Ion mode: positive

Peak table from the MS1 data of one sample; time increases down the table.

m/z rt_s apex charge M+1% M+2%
189.113 475 3.7e3 - - -
867.540 475 1.7e4 1 40 -
99.513 475 1.1e4 - - -
865.524 475 8.7e3 1 54 -
665.465 475 7.5e3 - - -
406.264 475 6.3e3 - - -
186.981 475 6.2e3 - - -
247.167 475 4.0e3 - - -
230.141 475 3.5e3 - - -
428.334 476 7.5e3 1 28 -
218.151 476 3.5e3 - - -
383.203 476 4.6e3 - - -
145.954 476 4.2e3 - - -
489.361 476 7.7e3 - - -
893.555 476 4.5e3 - - -
460.271 476 3.6e3 - - -
184.985 477 1.5e4 - - -
796.513 477 8.8e3 - - -
166.104 477 5.7e3 - - -
742.547 477 6.1e3 - - -
835.664 477 3.5e3 - - -
450.289 478 7.1e3 - - -
882.490 478 5.7e3 - - -
550.281 478 5.3e3 1 29 45
883.505 478 3.5e3 1 38 -
667.560 478 6.1e3 1 43 -
604.434 478 5.6e3 - - -
420.321 478 3.8e3 - - -
516.572 479 2.8e4 - - -
473.299 479 2.6e4 1 24 -
322.347 479 2.5e4 1 22 -
494.881 479 1.8e4 1 48 -
476.348 479 5.5e3 - - -
323.347 479 5.2e3 - - -
554.300 479 5.1e3 1 26 -
638.248 479 4.2e3 1 52 -
495.993 479 3.8e3 - - -
606.310 479 3.7e3 - - -
536.405 479 1.6e4 - - -
229.139 479 7.7e3 - - -
